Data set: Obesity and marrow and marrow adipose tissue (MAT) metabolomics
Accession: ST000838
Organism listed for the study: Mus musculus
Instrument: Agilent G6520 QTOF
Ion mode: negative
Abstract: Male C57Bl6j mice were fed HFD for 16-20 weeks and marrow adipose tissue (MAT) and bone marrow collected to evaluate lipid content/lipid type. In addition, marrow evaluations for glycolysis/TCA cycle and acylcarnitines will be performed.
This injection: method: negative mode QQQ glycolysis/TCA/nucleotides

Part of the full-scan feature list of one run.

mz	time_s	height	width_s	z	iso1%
786.693	582	2.4e3	34	-	-
508.849	582	2.1e3	34	-	-
724.734	582	2.0e3	63	-	-
622.752	583	3.5e3	21	-	-
787.679	583	2.1e3	68	-	-
1148.579	583	1.7e3	43	-	-
714.756	583	1.6e3	35	-	-
555.444	584	4.0e3	32	1	45
840.730	584	3.0e3	10	-	-
227.202	584	2.0e3	309	-	-
825.719	585	3.0e3	71	-	-
668.769	585	2.1e3	71	-	-
750.723	585	1.9e3	25	-	-
287.977	586	1.7e3	85	-	-
516.863	587	6.3e3	112	-	-
1192.567	587	3.0e3	83	-	-
937.645	587	2.0e3	75	-	-
803.696	587	1.8e3	46	-	-
518.860	589	2.1e3	33	-	-
850.703	589	1.8e3	53	-	-
1042.619	589	2.6e3	92	-	-
982.636	590	2.8e3	55	-	-
1194.562	590	2.3e3	50	-	-
952.607	590	1.7e3	35	-	-
510.849	590	1.7e3	36	-	-
980.641	591	3.8e3	71	-	-
671.756	591	1.7e3	10	-	-
923.649	591	1.7e3	36	-	-
561.488	592	5.0e3	35	1	39
759.708	592	1.8e3	45	-	-
984.634	592	1.8e3	9	-	-
1029.618	592	1.6e3	22	-	-
805.705	593	2.2e3	48	-	-
754.734	593	2.0e3	16	-	-
436.864	594	3.1e3	132	-	-
860.678	594	2.7e3	20	-	-
946.691	594	1.9e3	11	-	-
686.787	595	2.1e3	44	-	-
1128.590	595	1.6e3	45	-	-
560.477	596	4.8e3	33	-	-
782.700	596	3.0e3	73	-	-
743.737	596	2.2e3	69	-	-
712.748	597	3.9e3	69	-	-
894.641	597	2.9e3	70	-	-
370.892	597	2.9e3	127	-	-
1094.616	598	1.8e3	22	-	-
288.238	598	1.7e3	34	-	-
574.820	599	1.9e3	12	-	-
850.716	599	1.9e3	9	-	-
581.459	599	1.8e3	21	-	-
476.858	600	2.1e3	50	-	-
648.793	600	1.7e3	65	-	-
287.229	601	2.5e3	20	-	-
841.662	601	1.7e3	50	-	-
266.018	602	5.8e3	13	2	26
518.856	604	1.9e3	14	-	-
534.817	604	1.8e3	134	-	-
518.862	605	1.8e3	11	-	-
176.984	606	4.7e3	254	-	-
529.427	607	3.5e3	33	-	-
264.927	607	3.2e3	185	-	-
749.713	607	2.6e3	65	-	-
571.443	607	2.4e3	41	-	-
728.721	608	6.0e3	76	-	-
604.317	608	4.5e3	61	-	-
164.978	608	4.5e3	77	-	-
354.860	608	3.8e3	142	-	-
500.820	608	3.4e3	75	-	-
606.786	608	2.9e3	94	-	-
367.883	608	2.5e3	66	-	-
786.683	608	2.5e3	23	-	-
682.711	608	2.0e3	9	-	-
515.410	608	1.7e3	19	-	-
287.231	609	3.2e3	30	-	-
624.754	609	2.7e3	61	-	-
286.223	609	2.3e3	26	-	-
865.673	609	2.1e3	66	1	67
792.755	609	1.9e3	41	-	-
514.797	609	1.7e3	71	-	-
394.853	610	3.6e3	131	-	-
664.746	610	2.9e3	100	-	-
347.887	610	2.8e3	69	-	-
672.757	610	2.3e3	73	-	-
828.676	610	2.0e3	62	-	-
938.650	610	2.0e3	76	-	-
700.734	610	1.8e3	24	-	-
616.741	610	1.7e3	35	-	-
516.788	611	5.9e3	142	-	-
834.686	611	5.6e3	73	1	36
556.785	611	4.6e3	103	-	-
768.717	611	3.8e3	60	-	-
460.826	611	3.4e3	129	-	-
558.779	611	2.7e3	61	-	-
770.711	611	2.5e3	76	-	-
589.453	611	2.3e3	48	-	-
807.677	611	1.8e3	12	-	-
1037.637	611	1.7e3	21	-	-
297.244	612	5.9e3	32	2	46
450.815	612	5.2e3	140	-	-
426.854	612	3.4e3	170	-	-
330.899	612	3.3e3	159	-	-
182.923	612	2.8e3	73	-	-
912.662	612	1.9e3	29	-	-
838.666	612	1.7e3	6	-	-
622.754	613	4.5e3	26	-	-
730.715	613	4.4e3	92	-	-
566.790	613	3.1e3	96	-	-
551.466	613	2.5e3	47	-	-
892.647	613	2.4e3	23	-	-
456.839	613	2.0e3	77	-	-
574.813	613	1.7e3	18	-	-
322.887	613	1.7e3	143	-	-
617.476	614	3.3e3	35	-	-
562.804	614	2.4e3	72	-	-
680.715	614	2.2e3	43	-	-
750.714	614	1.7e3	22	-	-
173.104	615	5.2e3	75	-	-
662.754	615	4.8e3	87	-	-
531.442	615	2.4e3	38	-	-
494.822	615	2.1e3	132	-	-
476.860	615	1.9e3	6	-	-
533.456	615	1.6e3	30	-	-
474.860	616	5.3e3	125	-	-
549.453	616	4.7e3	35	1	40
605.323	616	1.7e3	51	-	-
501.396	617	4.8e3	34	1	40
786.682	617	2.2e3	20	-	-
460.246	617	1.9e3	11	-	-
617.777	617	1.7e3	24	-	-
1176.592	618	1.6e3	16	-	-
386.860	619	3.5e3	168	-	-
508.849	619	2.0e3	24	-	-
682.722	619	1.8e3	13	-	-
542.827	619	1.8e3	38	-	-
754.733	619	1.6e3	17	-	-
492.825	620	3.5e3	168	-	-
994.619	620	1.8e3	10	-	-
792.743	620	1.7e3	6	-	-
788.677	621	2.9e3	66	-	-
245.067	623	2.9e3	13	-	-
245.068	624	3.5e3	7	-	-
268.925	625	3.6e3	68	-	-
722.711	625	2.0e3	61	-	-
615.461	626	2.9e3	62	-	-
579.492	627	2.7e3	61	-	-
532.900	628	2.3e3	9	-	-
518.862	628	1.8e3	16	-	-
476.863	629	1.9e3	21	-	-
722.727	631	1.6e3	7	-	-
1036.676	631	1.6e3	23	-	-
376.226	633	3.9e3	15	1	32
740.791	633	2.3e3	12	-	-
553.778	633	1.8e3	33	-	-
296.737	634	2.1e3	54	-	-
564.861	635	3.5e3	11	-	-
547.438	635	2.3e3	45	-	-
798.766	635	2.0e3	36	-	-
970.679	635	1.7e3	24	-	-
362.897	635	1.6e3	42	-	-
193.034	636	2.4e3	24	-	-
574.817	636	1.9e3	26	-	-
556.937	637	2.2e3	8	-	-
532.896	637	2.1e3	48	-	-
468.940	637	2.0e3	53	-	-
822.727	637	1.7e3	21	-	-
194.046	638	3.8e3	20	-	-
550.858	638	2.8e3	13	-	-
169.025	638	2.4e3	8	-	-
518.855	638	1.9e3	46	-	-
964.676	638	1.8e3	25	-	-
1068.647	638	1.8e3	43	-	-
812.708	638	1.7e3	8	-	-
296.236	639	4.2e3	60	-	-
846.764	639	3.6e3	36	-	-
164.986	639	3.4e3	12	-	-
656.828	639	3.3e3	42	-	-
646.802	639	2.9e3	14	-	-
952.724	639	2.7e3	23	-	-
294.959	639	2.6e3	8	-	-
874.692	639	2.1e3	10	1	58
762.788	639	2.1e3	15	-	-
644.803	639	1.8e3	46	-	-
750.759	639	1.8e3	26	-	-
562.819	639	1.7e3	23	-	-
1010.684	640	2.2e3	41	-	-
762.798	640	2.1e3	12	-	-
884.683	640	1.8e3	9	-	-
722.734	640	1.6e3	27	-	-
1086.619	640	1.6e3	15	-	-
740.799	641	2.3e3	11	-	-
510.846	641	1.7e3	12	-	-
834.688	642	3.4e3	56	-	-
728.732	643	3.7e3	39	-	-
532.819	643	1.9e3	114	-	-
542.832	643	1.7e3	25	-	-
402.885	643	1.6e3	7	-	-
670.775	644	3.1e3	15	-	-
680.736	644	1.9e3	16	-	-
508.846	644	1.8e3	61	-	-
998.613	645	2.0e3	60	-	-
782.706	645	1.7e3	12	-	-
518.785	647	3.7e3	142	-	-
884.671	647	1.8e3	15	1	54
564.863	648	3.4e3	27	-	-
670.762	648	2.6e3	10	-	-
778.706	648	2.1e3	7	-	-
1070.649	648	1.9e3	44	-	-
892.663	648	1.6e3	19	-	-
288.889	649	3.9e3	148	-	-
522.424	649	2.1e3	49	-	-
876.680	649	1.8e3	21	-	-
616.739	649	1.8e3	25	-	-
874.679	650	2.6e3	8	-	-
604.796	651	4.2e3	8	-	-
576.753	651	2.5e3	7	-	-
940.659	651	1.9e3	25	-	-
670.829	651	1.7e3	9	-	-
768.717	652	2.2e3	20	-	-
550.854	653	2.8e3	35	-	-
874.688	653	2.2e3	18	-	-
523.429	653	1.6e3	30	-	-
162.960	654	4.4e3	162	-	-
714.787	654	1.8e3	39	-	-
608.817	654	1.7e3	37	-	-
521.421	655	4.6e3	69	-	-
169.023	655	2.6e3	25	-	-
952.728	655	2.5e3	18	-	-
350.211	655	2.4e3	11	-	-
528.875	655	2.3e3	35	-	-
496.409	655	2.2e3	20	-	-
692.807	655	2.1e3	31	-	-
556.853	655	2.1e3	13	-	-
740.785	655	2.0e3	11	-	-
505.423	655	2.0e3	22	-	-
239.583	656	1.9e3	9	-	-
752.764	656	1.8e3	11	-	-
96.020	656	1.8e3	40	-	-
810.725	656	1.6e3	26	-	-
294.962	658	3.0e3	13	-	-
646.811	658	2.6e3	12	-	-
226.977	658	2.1e3	21	-	-
768.729	658	1.9e3	7	-	-
290.970	658	1.9e3	25	-	-
400.991	658	1.8e3	20	-	-
586.845	658	1.7e3	7	-	-
402.887	658	1.7e3	47	-	-
510.849	658	1.6e3	24	-	-
224.978	659	6.1e3	37	-	-
228.991	659	4.1e3	37	-	-
634.840	659	3.7e3	39	-	-
186.987	659	2.9e3	34	-	-
250.979	659	2.3e3	38	-	-
428.851	659	2.3e3	142	-	-
720.897	659	2.0e3	11	2	61
387.022	659	1.7e3	21	-	-
556.790	660	3.3e3	12	-	-
508.776	660	2.7e3	148	-	-
904.720	660	1.9e3	41	-	-
268.933	661	4.0e3	34	-	-
550.861	661	3.0e3	8	-	-
404.806	661	2.6e3	83	-	-
295.228	661	2.2e3	35	-	-
624.762	661	1.9e3	18	-	-
292.988	661	1.9e3	37	-	-
516.855	663	3.6e3	6	-	-
762.784	663	1.8e3	14	-	-
364.813	664	2.3e3	136	-	-
164.983	665	3.5e3	7	-	-
468.781	665	3.1e3	129	-	-
526.740	665	1.7e3	36	-	-
346.848	666	3.6e3	144	-	-
567.463	667	3.2e3	34	-	-
402.810	667	2.5e3	130	-	-
410.822	668	5.5e3	150	-	-
193.036	668	3.3e3	16	-	-
1152.581	668	2.4e3	40	-	-
778.713	668	2.1e3	38	-	-
528.738	668	1.9e3	74	-	-
1000.620	668	1.8e3	10	-	-
922.679	668	1.8e3	47	-	-
269.221	668	1.7e3	8	-	-
613.451	668	1.6e3	20	-	-
344.850	669	5.1e3	147	-	-
412.819	669	4.1e3	143	-	-
279.614	669	4.0e3	17	2	35
388.858	669	2.3e3	175	-	-
515.375	669	2.2e3	66	-	-
616.748	669	1.7e3	10	-	-
304.857	670	5.6e3	198	-	-
576.746	670	2.8e3	34	-	-
510.773	670	2.5e3	130	-	-
752.750	670	1.7e3	13	-	-
503.410	671	4.1e3	46	1	39
768.715	671	2.5e3	38	-	-
680.723	671	2.0e3	9	-	-
980.642	671	2.0e3	33	-	-
556.851	671	1.7e3	15	-	-
884.678	671	1.6e3	40	-	-
604.791	672	4.1e3	34	-	-
556.782	672	3.9e3	32	-	-
452.812	672	3.5e3	143	-	-
614.748	672	2.0e3	12	-	-
1154.568	672	2.0e3	31	-	-
874.678	672	2.0e3	35	-	-
1000.606	672	1.7e3	27	-	-
475.378	673	4.9e3	29	1	38
566.780	673	2.1e3	9	-	-
788.677	673	1.8e3	24	-	-
770.711	673	1.6e3	39	-	-
238.886	674	5.2e3	168	-	-
306.854	674	3.9e3	184	-	-
470.778	674	3.0e3	115	-	-
520.409	674	2.0e3	61	-	-
720.715	674	1.8e3	19	-	-
459.348	674	1.7e3	15	-	-
268.925	675	2.7e3	36	-	-
624.748	675	2.0e3	31	-	-
786.679	675	1.6e3	27	-	-
222.162	676	3.8e3	13	2	40
477.393	676	2.9e3	28	1	36
180.927	677	6.6e3	200	-	-
259.010	677	4.4e3	18	-	-
622.753	677	3.2e3	36	-	-
566.784	677	2.7e3	39	-	-
565.446	678	2.2e3	34	-	-
529.424	678	2.1e3	16	1	40
616.737	678	1.8e3	32	-	-
164.978	679	3.3e3	40	-	-
664.744	679	2.4e3	35	-	-
533.387	679	2.0e3	55	-	-
680.713	679	1.8e3	17	-	-
614.741	679	1.8e3	28	-	-
268.205	680	3.3e3	24	2	38
198.965	680	1.8e3	22	-	-
670.758	681	2.4e3	24	-	-
281.121	681	2.0e3	7	-	-
561.414	681	1.9e3	36	-	-
479.381	681	1.8e3	9	-	-
232.060	681	1.7e3	15	-	-
545.421	682	2.8e3	17	-	-
250.031	682	2.1e3	10	-	-
191.038	683	3.2e3	37	-	-
558.778	683	3.0e3	87	-	-
574.746	683	2.4e3	7	-	-
485.369	683	1.6e3	12	-	-
722.703	683	1.6e3	9	-	-
248.895	684	4.5e3	150	-	-
540.435	684	3.1e3	73	-	-
523.432	684	2.0e3	40	-	-
489.359	685	5.5e3	38	1	39
224.935	685	2.4e3	51	-	-
171.075	685	2.3e3	18	-	-
469.343	686	3.0e3	9	-	-
606.780	686	1.7e3	21	-	-
547.777	687	4.6e3	34	2	59
535.401	688	3.7e3	49	1	43
213.086	688	2.8e3	32	-	-
453.387	688	2.6e3	10	-	-
682.710	688	2.0e3	17	-	-
282.893	688	1.9e3	84	-	-
240.883	689	3.3e3	173	-	-
334.995	690	1.6e3	35	-	-
253.077	690	1.6e3	22	-	-
433.332	691	4.5e3	27	1	32
559.399	691	4.0e3	24	-	-
574.746	691	2.1e3	16	-	-
171.075	691	2.0e3	15	-	-
487.338	693	2.2e3	29	-	-
460.818	693	2.1e3	10	-	-
451.373	694	5.2e3	24	1	32
471.347	694	2.6e3	35	-	-
662.748	694	2.1e3	17	-	-
516.864	694	2.1e3	20	-	-
333.062	694	2.0e3	12	-	-
431.317	695	2.6e3	12	1	35
450.979	695	1.6e3	7	-	-
122.967	696	6.2e3	207	-	-
519.406	697	5.4e3	59	-	-
509.385	697	3.7e3	21	1	35
462.766	697	1.6e3	80	-	-
443.318	699	4.4e3	32	-	-
437.351	699	2.9e3	11	-	-
259.130	699	2.2e3	13	-	-
399.328	701	2.1e3	13	-	-
154.012	702	4.9e3	18	-	-
211.970	702	2.5e3	17	-	-
236.015	702	2.5e3	14	-	-
483.368	703	4.3e3	34	-	-
233.184	703	3.4e3	16	-	-
345.020	703	2.1e3	16	-	-
507.369	703	1.7e3	52	-	-
211.972	704	2.0e3	20	-	-
351.165	704	1.9e3	13	-	-
435.345	705	3.4e3	31	-	-
421.333	706	4.0e3	29	1	32
411.348	706	2.6e3	18	-	-
226.065	706	2.4e3	12	-	-
474.946	706	1.9e3	7	-	-
484.372	706	1.8e3	31	-	-
439.344	707	4.7e3	15	1	27
